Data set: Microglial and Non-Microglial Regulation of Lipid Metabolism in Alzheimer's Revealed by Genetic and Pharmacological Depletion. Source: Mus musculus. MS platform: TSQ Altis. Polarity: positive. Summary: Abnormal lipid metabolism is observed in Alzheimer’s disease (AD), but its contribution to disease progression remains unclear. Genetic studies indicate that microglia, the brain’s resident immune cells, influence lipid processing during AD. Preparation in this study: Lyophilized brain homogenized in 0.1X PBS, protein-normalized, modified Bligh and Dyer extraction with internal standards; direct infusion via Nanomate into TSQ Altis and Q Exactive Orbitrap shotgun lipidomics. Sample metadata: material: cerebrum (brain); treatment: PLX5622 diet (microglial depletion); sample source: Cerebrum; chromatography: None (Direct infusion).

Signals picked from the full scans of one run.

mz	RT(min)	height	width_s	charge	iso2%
636.1	5.99	2.0e5	18	-	-
934.1	6.00	2.7e5	22	-	-
939.9	6.01	2.6e5	22	-	-
672.2	6.01	2.6e5	34	-	-
666.8	6.01	2.4e5	6	-	-
617.7	6.01	2.3e5	24	-	-
611.0	6.01	2.0e5	8	-	-
965.3	6.03	2.7e5	23	-	-
729.8	6.03	2.4e5	6	-	-
997.5	6.03	2.4e5	21	-	-
639.1	6.03	2.4e5	23	-	-
911.1	6.03	2.4e5	7	-	-
637.8	6.03	1.7e5	10	-	-
953.2	6.04	2.8e5	11	-	-
882.1	6.04	2.8e5	7	-	-
937.5	6.04	2.7e5	39	-	-
974.9	6.04	2.7e5	20	-	-
678.6	6.04	2.6e5	18	-	-
687.0	6.04	2.6e5	14	-	-
642.3	6.04	2.0e5	17	-	-
612.8	6.04	1.9e5	6	-	-
970.4	6.05	2.8e5	7	-	-
986.5	6.05	2.5e5	27	-	-
671.7	6.05	1.9e5	6	-	-
649.7	6.05	1.8e5	34	-	-
977.5	6.07	2.5e5	29	-	-
666.5	6.07	1.9e5	7	-	-
993.2	6.08	2.4e5	24	-	-
656.0	6.09	2.5e5	35	-	-
640.5	6.09	2.3e5	32	-	-
990.3	6.09	2.0e5	6	-	-
628.7	6.09	1.9e5	19	-	-
873.4	6.11	2.5e5	4	-	-
956.2	6.11	2.5e5	8	-	-
939.2	6.11	2.2e5	10	-	-
665.9	6.11	2.0e5	8	-	-
718.2	6.12	2.8e5	26	-	-
639.5	6.12	2.7e5	22	-	-
916.4	6.12	2.7e5	6	-	-
967.1	6.12	2.6e5	11	-	-
657.4	6.12	2.6e5	42	-	-
616.6	6.12	2.3e5	12	-	-
995.4	6.12	2.3e5	19	-	-
626.8	6.12	1.9e5	12	-	-
933.6	6.13	2.7e5	37	-	-
605.7	6.13	2.6e5	9	-	-
887.9	6.13	2.5e5	9	-	-
943.3	6.13	2.2e5	30	-	-
660.0	6.13	2.1e5	14	-	-
928.0	6.15	2.7e5	11	-	-
989.5	6.15	2.6e5	17	-	-
924.2	6.15	2.4e5	6	-	-
688.8	6.16	2.6e5	26	-	-
979.3	6.17	2.6e5	25	-	-
879.3	6.17	2.4e5	7	-	-
917.3	6.19	2.8e5	7	-	-
957.6	6.19	2.7e5	22	-	-
676.9	6.19	2.6e5	6	-	-
664.6	6.19	2.0e5	18	-	-
728.8	6.20	2.8e5	7	-	-
995.9	6.20	2.6e5	30	1	-
685.6	6.20	2.5e5	27	-	-
678.4	6.20	2.5e5	55	-	-
618.4	6.20	2.4e5	22	-	-
988.3	6.20	2.3e5	15	-	-
665.4	6.20	2.2e5	55	-	-
641.1	6.20	2.2e5	18	-	-
981.3	6.20	2.1e5	6	-	-
966.1	6.21	2.5e5	13	-	-
665.0	6.21	1.9e5	12	-	-
892.1	6.23	2.8e5	9	-	-
991.5	6.23	2.7e5	42	1	-
909.9	6.23	2.6e5	5	-	-
929.5	6.23	2.6e5	16	-	-
959.3	6.23	2.6e5	26	-	-
618.7	6.23	2.5e5	11	-	-
648.5	6.23	2.4e5	18	-	-
983.0	6.23	2.3e5	7	-	-
985.8	6.23	2.1e5	8	-	-
650.1	6.23	1.5e5	6	-	-
907.2	6.24	2.8e5	10	-	-
933.0	6.24	2.7e5	7	-	-
941.1	6.24	2.6e5	7	-	-
950.1	6.24	2.5e5	10	-	-
936.3	6.24	2.5e5	6	-	-
634.1	6.24	2.5e5	22	-	-
635.6	6.24	2.4e5	31	-	-
962.9	6.24	2.4e5	18	-	-
987.7	6.25	2.6e5	30	-	-
938.3	6.25	2.3e5	10	-	-
617.8	6.25	1.9e5	11	-	-
917.6	6.27	2.8e5	10	-	-
716.2	6.27	2.6e5	12	-	-
720.1	6.27	2.2e5	14	-	-
619.8	6.27	2.0e5	6	-	-
980.7	6.28	2.7e5	45	-	-
614.9	6.28	2.7e5	9	-	-
639.3	6.28	2.7e5	16	-	-
950.8	6.28	2.4e5	19	-	-
984.1	6.28	2.1e5	4	-	-
